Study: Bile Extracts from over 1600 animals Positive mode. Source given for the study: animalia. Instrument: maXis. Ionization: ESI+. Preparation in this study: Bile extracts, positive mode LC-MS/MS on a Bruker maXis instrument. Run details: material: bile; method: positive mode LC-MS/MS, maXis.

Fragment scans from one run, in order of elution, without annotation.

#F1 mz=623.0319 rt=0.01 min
[331.9540, 14]
[393.9679, 22]
[413.9765, 15]
[415.9709, 16]
[455.9866, 22]
[475.9944, 26]
[477.9892, 39]
[540.0060, 100]
[558.0170, 35]
[623.0312, 88]

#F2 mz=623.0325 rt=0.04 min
[393.9702, 25]
[413.9759, 15]
[415.9735, 15]
[455.9861, 22]
[475.9919, 26]
[477.9898, 41]
[540.0045, 99]
[541.0087, 13]
[558.0181, 36]
[623.0322, 100]

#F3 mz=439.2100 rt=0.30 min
[114.0892, 5]
[126.1279, 100]
[127.1292, 13]
[142.1004, 6]
[142.1204, 16]
[307.8753, 5]
[325.9654, 5]
[359.2236, 8]
[360.2357, 7]
[375.2060, 7]

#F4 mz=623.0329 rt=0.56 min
[331.9529, 12]
[393.9697, 23]
[413.9755, 17]
[415.9748, 13]
[455.9869, 20]
[475.9933, 24]
[477.9880, 39]
[540.0059, 100]
[558.0158, 32]
[623.0310, 91]

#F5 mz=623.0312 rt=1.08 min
[393.9713, 25]
[413.9754, 15]
[415.9719, 17]
[455.9861, 21]
[475.9931, 26]
[477.9894, 41]
[540.0074, 100]
[541.0071, 14]
[558.0177, 36]
[623.0331, 90]

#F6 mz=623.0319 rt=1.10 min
[331.9529, 14]
[393.9703, 25]
[413.9745, 15]
[415.9713, 13]
[455.9868, 19]
[475.9955, 24]
[477.9884, 39]
[540.0059, 100]
[558.0174, 36]
[623.0321, 87]

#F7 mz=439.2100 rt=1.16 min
[98.9702, 5]
[126.1264, 100]
[127.1304, 16]
[173.0677, 5]
[228.9922, 5]
[296.0375, 4]
[329.9867, 4]
[359.2173, 18]
[360.2228, 6]
[439.2117, 13]

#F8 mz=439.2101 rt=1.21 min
[126.1266, 100]
[127.1279, 14]
[359.2128, 17]
[360.2224, 3]

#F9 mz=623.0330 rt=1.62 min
[393.9686, 22]
[413.9773, 17]
[415.9728, 14]
[455.9876, 18]
[475.9933, 20]
[477.9886, 37]
[540.0065, 100]
[541.0089, 13]
[558.0167, 34]
[623.0320, 96]

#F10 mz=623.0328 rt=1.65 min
[393.9679, 22]
[413.9782, 17]
[415.9702, 14]
[455.9864, 20]
[475.9937, 24]
[477.9886, 41]
[540.0058, 100]
[541.0115, 14]
[558.0173, 36]
[623.0316, 96]

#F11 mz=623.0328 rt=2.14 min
[331.9527, 15]
[393.9701, 22]
[413.9755, 17]
[415.9726, 16]
[455.9868, 22]
[475.9926, 24]
[477.9891, 44]
[540.0059, 100]
[558.0167, 32]
[623.0325, 96]

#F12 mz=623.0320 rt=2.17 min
[393.9706, 22]
[413.9728, 15]
[415.9736, 15]
[455.9853, 19]
[475.9953, 26]
[477.9893, 40]
[540.0058, 100]
[541.0060, 13]
[558.0182, 37]
[623.0305, 94]

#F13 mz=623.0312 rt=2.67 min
[331.9507, 11]
[393.9703, 25]
[413.9752, 15]
[415.9707, 14]
[455.9868, 19]
[475.9938, 26]
[477.9908, 41]
[540.0057, 100]
[558.0178, 33]
[623.0331, 96]

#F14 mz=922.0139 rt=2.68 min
[146.0676, 1]
[301.0712, 37]
[302.0710, 5]
[303.0630, 2]
[677.9675, 2]
[789.9294, 1]
[790.0231, 3]
[922.0146, 100]

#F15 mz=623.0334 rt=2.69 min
[331.9538, 15]
[393.9699, 23]
[413.9767, 14]
[455.9847, 22]
[475.9943, 20]
[477.9887, 37]
[540.0067, 100]
[541.0079, 13]
[558.0164, 31]
[623.0320, 85]

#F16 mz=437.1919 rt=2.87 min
[124.0755, 28]
[128.1035, 41]
[156.0961, 27]
[170.0710, 33]
[184.1026, 39]
[275.1136, 31]
[312.1454, 34]
[343.1881, 47]
[371.1736, 34]
[437.1930, 100]

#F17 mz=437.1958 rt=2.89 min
[125.0617, 100]
[128.1066, 53]
[138.0870, 55]
[156.0971, 51]
[160.0676, 35]
[170.0812, 40]
[184.1024, 40]
[312.1427, 47]
[371.1794, 46]
[389.1743, 38]

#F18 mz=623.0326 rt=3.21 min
[331.9517, 15]
[393.9703, 24]
[413.9775, 17]
[415.9705, 16]
[455.9855, 24]
[475.9936, 27]
[477.9877, 40]
[540.0057, 100]
[558.0172, 30]
[623.0304, 90]

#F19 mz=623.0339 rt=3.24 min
[393.9705, 22]
[413.9764, 16]
[415.9719, 16]
[455.9851, 21]
[475.9928, 24]
[477.9883, 41]
[540.0053, 100]
[541.0090, 13]
[558.0182, 39]
[623.0320, 94]

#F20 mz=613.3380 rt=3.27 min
[613.1559, 2]
[613.2362, 10]
[613.3416, 100]

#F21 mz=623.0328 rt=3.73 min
[331.9544, 14]
[393.9708, 20]
[413.9755, 17]
[415.9704, 14]
[455.9860, 22]
[475.9936, 22]
[477.9873, 40]
[540.0060, 91]
[558.0150, 34]
[623.0322, 100]

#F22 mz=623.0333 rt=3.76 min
[331.9496, 13]
[393.9698, 26]
[413.9742, 14]
[415.9702, 16]
[455.9849, 21]
[475.9923, 21]
[477.9900, 45]
[540.0067, 100]
[558.0185, 35]
[623.0323, 100]

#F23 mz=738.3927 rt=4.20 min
[133.0807, 22]
[161.0994, 18]
[227.1423, 23]
[245.1525, 62]
[289.1788, 56]
[307.1892, 16]
[333.2037, 20]
[377.2294, 21]
[527.3270, 45]
[567.3135, 100]

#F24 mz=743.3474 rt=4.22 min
[554.2350, 3]
[567.1170, 4]
[567.1789, 4]
[567.3131, 100]
[568.3193, 34]
[569.3225, 14]
[622.0365, 3]

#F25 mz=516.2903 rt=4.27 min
[126.0215, 62]
[201.1620, 38]
[208.0628, 90]
[215.1785, 50]
[337.2557, 28]
[339.2673, 45]
[375.1923, 32]
[437.2317, 29]
[464.2766, 100]
[502.2304, 40]

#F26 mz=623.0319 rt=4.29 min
[331.9538, 13]
[393.9691, 24]
[413.9796, 13]
[415.9716, 12]
[455.9868, 19]
[475.9932, 22]
[477.9891, 37]
[540.0054, 100]
[558.0157, 31]
[623.0327, 93]

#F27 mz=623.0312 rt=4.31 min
[331.9539, 12]
[393.9695, 19]
[415.9732, 16]
[455.9865, 21]
[475.9959, 21]
[477.9872, 38]
[540.0059, 100]
[541.0073, 12]
[558.0188, 32]
[623.0327, 93]

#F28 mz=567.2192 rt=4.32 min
[142.9391, 6]
[199.0892, 3]
[215.0903, 3]
[377.1909, 3]
[447.2706, 100]
[448.2708, 28]
[449.2837, 6]
[516.1956, 4]
[534.2017, 3]
[567.2191, 87]

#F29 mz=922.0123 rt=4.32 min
[462.2456, 1]
[554.2581, 2]
[560.2674, 2]
[565.9749, 1]
[677.9706, 1]
[743.4196, 1]
[789.8853, 1]
[789.9678, 3]
[790.0097, 3]
[922.0133, 100]

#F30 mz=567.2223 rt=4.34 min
[121.0672, 17]
[133.0650, 48]
[147.0781, 26]
[161.0950, 22]
[175.1131, 100]
[176.1127, 28]
[231.1733, 56]
[232.1792, 15]
[275.1926, 52]
[447.2728, 49]

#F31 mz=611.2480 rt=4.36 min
[175.1084, 5]
[231.1755, 3]
[491.1611, 3]
[491.2968, 72]
[492.3033, 21]
[493.3027, 6]
[534.1907, 3]
[552.2041, 2]
[570.2070, 3]
[611.2490, 100]

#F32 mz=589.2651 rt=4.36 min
[421.1912, 3]
[421.2249, 5]
[491.2936, 100]
[492.2296, 8]
[492.3012, 34]
[493.2918, 7]
[509.2213, 5]
[509.3063, 53]
[510.2693, 5]
[510.3142, 15]

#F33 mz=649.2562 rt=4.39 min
[251.0826, 17]
[277.0984, 16]
[535.3211, 83]
[536.3173, 25]
[551.2875, 36]
[553.2729, 16]
[553.3317, 67]
[554.2465, 19]
[554.3344, 25]
[649.2618, 100]

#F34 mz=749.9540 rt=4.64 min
[339.2676, 3]
[464.2807, 100]
[465.2848, 31]
[466.2842, 8]
[482.2935, 12]
[483.2948, 3]

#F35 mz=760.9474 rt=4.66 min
[464.2815, 100]
[465.2849, 31]
[466.2823, 8]
[482.2914, 14]
[486.2649, 23]
[487.2645, 8]
[504.2727, 28]
[505.2783, 9]
[522.2857, 60]
[523.2876, 17]

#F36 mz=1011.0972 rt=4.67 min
[464.2829, 100]
[465.2873, 29]
[466.2835, 13]
[482.2911, 38]
[483.2959, 12]
[500.3059, 15]
[522.2856, 96]
[523.2899, 35]
[524.2908, 10]
[999.6035, 11]

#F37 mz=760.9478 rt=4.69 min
[464.2810, 100]
[465.2858, 36]
[466.2726, 11]
[482.2937, 12]
[486.2633, 28]
[487.2693, 9]
[504.2754, 26]
[505.2759, 11]
[522.2852, 62]
[523.2856, 19]

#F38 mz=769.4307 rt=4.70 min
[464.2819, 100]
[465.2869, 31]
[466.2909, 5]
[486.2646, 10]
[487.2636, 5]
[502.2286, 5]
[504.2735, 16]
[505.2875, 5]
[522.2840, 38]
[523.2939, 8]

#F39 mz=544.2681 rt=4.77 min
[161.0965, 9]
[189.0952, 8]
[227.1461, 11]
[245.1530, 13]
[289.1791, 8]
[526.2520, 5]
[527.2619, 4]
[527.3112, 4]
[542.2355, 3]
[544.2665, 100]

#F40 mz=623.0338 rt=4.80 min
[393.9699, 22]
[413.9767, 16]
[415.9691, 15]
[455.9872, 19]
[475.9959, 26]
[477.9890, 40]
[540.0070, 100]
[541.0087, 12]
[558.0153, 36]
[623.0327, 91]

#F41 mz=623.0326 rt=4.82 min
[331.9539, 14]
[393.9690, 26]
[413.9753, 14]
[415.9725, 17]
[455.9884, 23]
[475.9940, 25]
[477.9898, 48]
[540.0051, 100]
[558.0200, 34]
[623.0308, 96]

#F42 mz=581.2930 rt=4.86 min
[518.2432, 6]
[520.2482, 8]
[522.2351, 27]
[523.2377, 9]
[538.2446, 28]
[539.2712, 16]
[540.2367, 7]
[556.2647, 21]
[557.2448, 8]
[581.2903, 100]

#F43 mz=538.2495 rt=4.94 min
[145.1000, 8]
[211.0720, 7]
[283.2513, 6]
[421.3073, 12]
[459.3072, 12]
[502.2269, 6]
[520.1769, 6]
[520.2381, 14]
[521.2274, 7]
[538.2560, 100]

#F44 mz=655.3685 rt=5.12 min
[159.0689, 4]
[239.0108, 11]
[544.2698, 5]
[545.2834, 4]
[576.1709, 4]
[576.2291, 5]
[596.2020, 4]
[597.3581, 5]
[655.3644, 100]

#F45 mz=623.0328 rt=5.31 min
[331.9557, 13]
[393.9695, 27]
[413.9752, 15]
[415.9730, 15]
[455.9853, 22]
[475.9902, 21]
[477.9875, 44]
[540.0063, 100]
[558.0173, 37]
[623.0317, 98]

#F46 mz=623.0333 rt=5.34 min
[331.9544, 18]
[393.9695, 28]
[413.9771, 18]
[415.9740, 15]
[455.9870, 22]
[475.9905, 29]
[477.9876, 41]
[540.0056, 100]
[558.0142, 31]
[623.0327, 93]

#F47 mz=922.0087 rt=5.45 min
[197.0932, 2]
[353.2406, 2]
[437.1894, 2]
[442.3127, 3]
[544.2692, 2]
[580.2753, 4]
[677.9329, 2]
[922.0153, 100]

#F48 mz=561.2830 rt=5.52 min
[119.0895, 4]
[142.9045, 4]
[142.9385, 100]
[441.2621, 4]
[441.3162, 7]
[441.3408, 10]
[442.3383, 5]
[504.1655, 4]
[504.1969, 5]
[561.2853, 21]

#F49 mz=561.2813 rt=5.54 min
[142.9124, 13]
[142.9375, 100]
[144.9259, 4]
[160.9517, 8]
[441.3447, 14]
[442.3138, 5]
[504.1825, 4]
[559.2681, 5]
[561.2784, 13]

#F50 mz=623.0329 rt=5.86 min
[331.9559, 15]
[393.9714, 28]
[413.9724, 17]
[415.9734, 16]
[455.9889, 22]
[475.9939, 19]
[477.9892, 43]
[540.0060, 100]
[558.0173, 35]
[623.0309, 82]

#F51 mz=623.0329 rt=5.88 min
[393.9732, 27]
[413.9760, 21]
[415.9723, 15]
[455.9879, 26]
[475.9921, 29]
[477.9873, 44]
[540.0035, 100]
[541.0083, 14]
[558.0186, 33]
[623.0339, 96]

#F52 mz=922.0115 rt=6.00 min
[329.1584, 3]
[414.8559, 3]
[596.7091, 3]
[646.1227, 3]
[683.1091, 3]
[789.9677, 6]
[790.0137, 3]
[922.0167, 100]

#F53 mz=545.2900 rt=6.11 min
[142.9374, 100]
[142.9792, 3]
[144.9332, 4]
[160.9462, 5]
[233.1866, 3]
[368.3095, 3]
[545.2853, 34]

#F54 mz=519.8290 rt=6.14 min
[133.0845, 45]
[177.1127, 51]
[233.1922, 100]
[367.3341, 67]
[407.1989, 49]
[407.3301, 49]
[425.3358, 93]
[443.3498, 53]
[451.2352, 59]
[465.3044, 90]

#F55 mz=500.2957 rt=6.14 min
[121.0640, 8]
[133.0846, 9]
[147.0812, 9]
[177.1124, 11]
[233.1886, 16]
[407.1934, 12]
[451.2275, 18]
[464.2803, 8]
[495.2537, 9]
[500.2903, 100]

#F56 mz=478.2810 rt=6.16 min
[121.0658, 18]
[133.0827, 29]
[147.0779, 12]
[177.1129, 22]
[233.1842, 38]
[277.2132, 13]
[363.1743, 11]
[407.2051, 19]
[451.2312, 22]
[478.2796, 100]

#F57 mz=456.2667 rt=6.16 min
[121.0662, 36]
[133.0854, 11]
[175.1007, 9]
[199.0885, 15]
[233.1893, 22]
[277.2193, 18]
[363.1526, 9]
[407.1963, 12]
[451.2359, 9]
[456.2710, 100]

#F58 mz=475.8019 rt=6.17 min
[121.0635, 99]
[133.0842, 45]
[147.0713, 32]
[177.1190, 55]
[188.1042, 26]
[233.1862, 100]
[277.2144, 53]
[363.1722, 47]
[407.2034, 67]
[451.2261, 64]

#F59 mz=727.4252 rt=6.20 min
[103.0373, 1]
[661.3437, 1]
[669.4193, 2]
[670.4233, 1]
[727.4252, 100]

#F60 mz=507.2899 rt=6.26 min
[127.1150, 4]
[142.9497, 4]
[184.0723, 4]
[240.9592, 4]
[342.8830, 4]
[360.0188, 5]
[449.2984, 7]
[450.2789, 4]
[507.2917, 100]

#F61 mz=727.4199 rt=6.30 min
[147.0882, 6]
[211.9778, 5]
[305.1420, 5]
[611.1841, 5]
[618.3394, 5]
[669.4306, 6]
[727.4227, 100]

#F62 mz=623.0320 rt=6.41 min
[393.9722, 21]
[413.9756, 16]
[415.9752, 15]
[455.9886, 17]
[475.9942, 22]
[477.9894, 35]
[540.0074, 100]
[541.0115, 14]
[558.0199, 31]
[623.0338, 96]

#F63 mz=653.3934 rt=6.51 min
[186.0829, 5]
[216.0890, 4]
[595.3908, 10]
[653.3859, 100]

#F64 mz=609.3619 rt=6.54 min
[135.1197, 5]
[246.0629, 5]
[281.1185, 5]
[333.2447, 8]
[385.9016, 5]
[551.3580, 7]
[609.3624, 100]

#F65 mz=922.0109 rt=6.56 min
[226.9522, 8]
[301.1350, 63]
[302.1465, 11]
[303.1075, 4]
[303.1478, 5]
[306.2002, 4]
[523.2396, 4]
[644.0093, 6]
[649.1345, 4]
[922.0067, 100]

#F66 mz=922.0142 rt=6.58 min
[161.0139, 5]
[300.9157, 4]
[301.0490, 4]
[301.1375, 100]
[302.1428, 13]
[502.8547, 4]
[512.7430, 5]
[644.0043, 7]
[782.5698, 6]
[922.0165, 98]

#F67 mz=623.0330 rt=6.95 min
[331.9447, 11]
[393.9704, 24]
[413.9766, 12]
[415.9728, 17]
[455.9905, 15]
[475.9900, 26]
[477.9906, 43]
[540.0030, 100]
[558.0196, 32]
[623.0325, 100]

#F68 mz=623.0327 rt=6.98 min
[331.9551, 15]
[393.9683, 21]
[415.9723, 15]
[455.9877, 23]
[475.9941, 19]
[477.9866, 41]
[540.0071, 90]
[541.0088, 12]
[558.0220, 38]
[623.0333, 100]

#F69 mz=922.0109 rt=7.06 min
[134.0050, 5]
[146.9799, 5]
[252.8879, 5]
[276.9358, 5]
[301.1441, 21]
[337.9637, 5]
[531.2448, 6]
[599.4793, 9]
[723.4913, 6]
[922.0140, 100]

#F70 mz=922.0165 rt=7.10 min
[146.9842, 9]
[216.9041, 6]
[301.1364, 23]
[302.1284, 6]
[531.1681, 6]
[532.2603, 8]
[533.2678, 7]
[601.5045, 7]
[783.5757, 7]
[922.0177, 100]

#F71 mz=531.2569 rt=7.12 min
[158.9554, 5]
[200.9283, 8]
[250.8307, 4]
[319.1161, 4]
[375.1511, 8]
[402.9724, 4]
[531.2589, 100]

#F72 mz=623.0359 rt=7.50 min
[393.9660, 25]
[413.9677, 14]
[415.9713, 12]
[455.9885, 21]
[475.9911, 27]
[477.9899, 44]
[540.0062, 95]
[541.0115, 18]
[558.0165, 37]
[623.0328, 100]

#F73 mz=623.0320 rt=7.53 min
[393.9697, 34]
[413.9829, 20]
[415.9652, 14]
[455.9877, 20]
[475.9951, 20]
[477.9899, 42]
[540.0057, 100]
[541.0090, 15]
[558.0131, 33]
[623.0313, 92]

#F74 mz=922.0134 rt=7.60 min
[97.0632, 6]
[146.9795, 26]
[200.9548, 7]
[206.0379, 6]
[301.1432, 20]
[599.5045, 11]
[626.5297, 6]
[782.5680, 13]
[783.5785, 8]
[922.0154, 100]

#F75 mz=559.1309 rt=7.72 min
[158.9625, 6]
[216.9281, 4]
[262.9388, 4]
[280.7837, 5]
[357.0635, 6]
[559.1281, 100]

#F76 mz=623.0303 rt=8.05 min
[331.9563, 13]
[393.9685, 30]
[413.9778, 12]
[455.9843, 25]
[475.9978, 19]
[477.9897, 44]
[539.9159, 11]
[540.0042, 95]
[558.0151, 35]
[623.0352, 100]

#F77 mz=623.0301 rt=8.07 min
[393.9708, 20]
[413.9786, 26]
[415.9673, 14]
[455.9883, 18]
[475.9933, 30]
[477.9855, 31]
[540.0059, 100]
[540.9986, 16]
[558.0139, 30]
[623.0319, 77]

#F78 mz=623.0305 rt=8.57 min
[331.9489, 16]
[393.9699, 18]
[413.9806, 21]
[415.9686, 17]
[455.9903, 27]
[475.9987, 26]
[477.9859, 38]
[540.0089, 100]
[558.0182, 36]
[623.0303, 89]

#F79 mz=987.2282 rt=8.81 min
[200.9515, 10]
[216.9225, 14]
[218.9239, 6]
[226.9476, 18]
[723.4985, 11]
[782.5362, 12]
[782.5765, 17]
[783.5466, 7]
[985.2363, 100]
[987.2372, 95]

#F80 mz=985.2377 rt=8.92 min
[200.9551, 12]
[218.9201, 7]
[226.9200, 7]
[226.9515, 15]
[299.0540, 8]
[301.0615, 6]
[355.0686, 7]
[429.0901, 8]
[782.5659, 9]
[985.2385, 100]

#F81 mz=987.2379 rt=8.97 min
[146.9831, 5]
[158.9636, 6]
[216.9220, 11]
[226.9505, 18]
[447.3363, 4]
[782.5706, 11]
[783.5718, 4]
[984.9717, 4]
[985.2390, 100]
[987.2386, 94]

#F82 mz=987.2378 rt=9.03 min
[146.9763, 4]
[158.9601, 8]
[216.9219, 11]
[226.9501, 10]
[356.0512, 4]
[782.5738, 7]
[985.0437, 3]
[985.2398, 100]
[987.2371, 88]

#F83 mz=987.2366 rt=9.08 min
[158.9617, 5]
[200.9549, 7]
[216.9158, 8]
[218.9201, 3]
[226.9501, 10]
[431.0924, 4]
[782.5695, 4]
[985.0320, 7]
[985.2307, 100]
[987.2332, 77]

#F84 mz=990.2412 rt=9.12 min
[158.9619, 6]
[200.9541, 8]
[226.9507, 28]
[985.2433, 6]
[986.2392, 60]
[987.0181, 7]
[987.0944, 9]
[987.2305, 100]
[988.2532, 73]
[990.2287, 22]

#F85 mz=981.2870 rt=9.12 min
[167.0541, 74]
[200.9492, 45]
[216.9229, 75]
[226.9485, 70]
[239.0929, 81]
[299.0626, 90]
[355.0717, 100]
[359.0238, 76]
[429.0923, 54]
[504.1021, 61]

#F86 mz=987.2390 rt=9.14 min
[168.0567, 4]
[216.9178, 5]
[218.9218, 7]
[226.9493, 15]
[723.4941, 4]
[783.5584, 4]
[985.0464, 6]
[985.2386, 100]
[987.2368, 92]

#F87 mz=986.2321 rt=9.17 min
[146.9810, 6]
[158.9620, 12]
[200.9566, 7]
[216.9220, 15]
[226.9513, 22]
[239.0980, 5]
[429.0898, 7]
[543.1194, 6]
[782.5704, 10]
[986.2372, 100]

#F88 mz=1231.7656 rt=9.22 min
[226.9483, 27]
[1119.6257, 13]
[1156.6818, 12]
[1157.6938, 49]
[1158.7119, 32]
[1159.6980, 16]
[1198.7738, 38]
[1199.7782, 27]
[1200.7780, 12]
[1231.7673, 100]

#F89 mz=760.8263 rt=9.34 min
[125.0000, 6]
[158.9627, 7]
[184.0718, 100]
[185.0745, 6]
[206.8919, 6]
[216.9211, 38]
[218.9210, 17]
[226.9502, 75]
[344.8675, 5]
[352.8916, 9]

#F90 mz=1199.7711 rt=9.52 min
[219.1726, 2]
[226.9497, 2]
[722.6974, 2]
[729.2703, 1]
[732.4067, 2]
[742.7781, 1]
[1197.5898, 2]
[1197.6635, 3]
[1197.7677, 13]
[1199.7828, 100]

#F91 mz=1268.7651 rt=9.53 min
[1198.7358, 6]
[1199.5005, 5]
[1199.6146, 12]
[1199.7700, 100]
[1200.5428, 5]
[1200.6388, 16]
[1200.7836, 83]
[1201.7773, 33]
[1202.7655, 11]

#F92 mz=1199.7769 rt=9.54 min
[226.9489, 1]
[336.9154, 2]
[367.0847, 1]
[410.8548, 1]
[730.3057, 1]
[1197.7108, 2]
[1197.7811, 1]
[1199.7772, 100]

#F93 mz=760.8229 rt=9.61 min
[158.9644, 14]
[184.0719, 40]
[200.9461, 9]
[216.9203, 58]
[218.9195, 21]
[226.9037, 7]
[226.9501, 100]
[352.8941, 7]
[354.8943, 6]
[420.8815, 9]

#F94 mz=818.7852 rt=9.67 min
[158.9670, 14]
[216.9218, 66]
[218.9186, 21]
[226.9509, 100]
[284.9083, 13]
[342.8727, 11]
[344.8599, 11]
[352.8942, 19]
[410.8591, 13]
[420.8833, 16]

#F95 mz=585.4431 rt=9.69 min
[135.0046, 8]
[175.0341, 4]
[176.0606, 4]
[200.9526, 16]
[216.9216, 8]
[218.8862, 5]
[226.9511, 9]
[244.9830, 4]
[529.3838, 7]
[585.4437, 100]

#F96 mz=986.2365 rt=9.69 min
[158.9618, 25]
[216.8952, 19]
[216.9210, 27]
[218.9194, 12]
[226.9507, 72]
[299.0468, 12]
[362.9318, 13]
[410.8598, 13]
[431.0505, 12]
[986.2342, 100]

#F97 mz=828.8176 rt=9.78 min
[158.9616, 15]
[200.9553, 8]
[216.9199, 41]
[218.9129, 14]
[226.9506, 100]
[294.9432, 9]
[352.8682, 8]
[352.9030, 25]
[420.8875, 15]
[422.8817, 13]

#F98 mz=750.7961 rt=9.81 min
[158.9698, 22]
[206.8944, 15]
[216.9199, 100]
[218.9218, 39]
[226.9510, 89]
[276.8839, 10]
[342.8685, 14]
[344.8633, 11]
[352.9044, 17]
[410.8574, 11]

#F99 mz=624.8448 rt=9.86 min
[158.9630, 29]
[216.9240, 57]
[218.9185, 24]
[226.9519, 69]
[477.9832, 12]
[539.9998, 26]
[558.0150, 9]
[621.8660, 6]
[622.0274, 100]
[623.0329, 27]

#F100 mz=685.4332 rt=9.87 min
[685.4337, 100]

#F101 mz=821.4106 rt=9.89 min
[157.0858, 5]
[158.0938, 4]
[216.9247, 13]
[218.9173, 6]
[226.9510, 20]
[352.8978, 4]
[685.2810, 5]
[685.4368, 100]
[686.4350, 47]
[687.4473, 12]

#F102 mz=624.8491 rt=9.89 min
[158.9626, 20]
[216.9205, 40]
[226.9508, 76]
[393.9703, 22]
[477.9841, 9]
[540.0090, 20]
[558.0263, 7]
[621.9349, 10]
[622.0293, 100]
[623.0254, 19]

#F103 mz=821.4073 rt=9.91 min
[158.9619, 17]
[216.9216, 47]
[218.9190, 26]
[226.9493, 62]
[342.8644, 8]
[352.8887, 15]
[354.8928, 9]
[685.3438, 14]
[685.4364, 100]
[686.4396, 36]

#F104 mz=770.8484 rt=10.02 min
[158.9640, 14]
[200.9514, 4]
[216.9175, 4]
[226.9505, 100]
[227.9473, 4]
[228.9541, 3]
[294.9372, 6]
[362.9228, 11]
[430.9093, 8]

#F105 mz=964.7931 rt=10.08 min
[158.9646, 25]
[216.9236, 52]
[226.9502, 100]
[294.9390, 18]
[352.8947, 29]
[362.9204, 20]
[420.8877, 27]
[430.9122, 23]
[488.8492, 15]
[490.8719, 16]

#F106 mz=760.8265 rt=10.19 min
[158.9639, 27]
[200.9496, 7]
[216.9239, 46]
[218.9204, 19]
[226.9494, 100]
[294.9339, 8]
[352.8923, 17]
[362.9224, 6]
[420.8868, 7]
[422.8756, 6]

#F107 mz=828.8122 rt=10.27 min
[158.9635, 18]
[216.9230, 35]
[218.9177, 11]
[226.9496, 100]
[294.9347, 9]
[352.8993, 29]
[354.8764, 9]
[362.9206, 13]
[420.8756, 13]
[430.9103, 8]

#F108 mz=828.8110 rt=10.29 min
[158.9628, 13]
[200.9501, 7]
[216.9227, 36]
[226.9537, 100]
[294.9452, 7]
[352.8977, 23]
[362.9210, 10]
[420.8750, 13]
[430.9126, 8]
[488.8647, 9]

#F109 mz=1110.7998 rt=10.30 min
[158.9626, 16]
[226.9524, 100]
[294.9341, 10]
[362.9254, 75]
[430.9154, 56]
[498.8320, 10]
[498.9017, 25]
[566.8775, 20]
[634.8779, 10]
[702.8710, 11]

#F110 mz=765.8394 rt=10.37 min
[158.9653, 23]
[162.0508, 6]
[216.9252, 20]
[218.9221, 35]
[226.9506, 100]
[227.9545, 9]
[286.9177, 6]
[294.9352, 8]
[362.9276, 10]
[422.8759, 6]

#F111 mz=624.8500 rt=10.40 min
[158.9620, 47]
[200.9499, 13]
[216.9212, 37]
[218.9238, 12]
[226.9521, 100]
[475.9913, 8]
[540.0040, 18]
[558.0318, 7]
[622.0317, 83]
[623.0391, 15]

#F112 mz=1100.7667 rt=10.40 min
[226.9519, 100]
[294.9396, 14]
[352.9035, 18]
[362.9262, 29]
[420.8835, 32]
[430.9156, 27]
[488.8678, 14]
[498.9060, 12]
[556.8876, 12]
[692.8397, 14]

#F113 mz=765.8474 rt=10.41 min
[158.9625, 20]
[200.9465, 5]
[216.9186, 10]
[218.9166, 22]
[226.9490, 100]
[227.9518, 9]
[294.9413, 7]
[352.8918, 8]
[354.8880, 7]
[362.9247, 15]

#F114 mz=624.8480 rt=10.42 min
[158.9622, 44]
[216.9242, 53]
[218.9192, 17]
[226.9499, 46]
[289.9304, 9]
[331.9531, 7]
[540.0056, 16]
[558.0222, 11]
[622.0282, 100]
[623.0184, 15]

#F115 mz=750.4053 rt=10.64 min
[226.9492, 5]
[270.9765, 3]
[709.3787, 100]
[710.3805, 47]
[711.2511, 5]
[711.3765, 61]
[712.3802, 18]

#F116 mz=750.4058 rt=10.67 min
[158.9619, 4]
[216.9198, 6]
[226.9492, 8]
[693.3262, 4]
[709.3774, 100]
[710.3838, 47]
[711.2623, 4]
[711.3751, 50]
[712.3738, 16]
[713.3805, 4]

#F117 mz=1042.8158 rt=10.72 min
[226.9103, 10]
[226.9512, 100]
[294.9298, 13]
[362.8805, 8]
[362.9272, 74]
[430.8160, 8]
[430.9135, 50]
[498.8921, 18]
[566.8778, 17]
[634.8807, 12]

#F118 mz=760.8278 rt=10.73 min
[158.9628, 18]
[184.0717, 6]
[200.9486, 6]
[216.9226, 45]
[218.9175, 11]
[226.9498, 100]
[270.9810, 5]
[352.8781, 5]
[362.9278, 10]
[420.8752, 5]
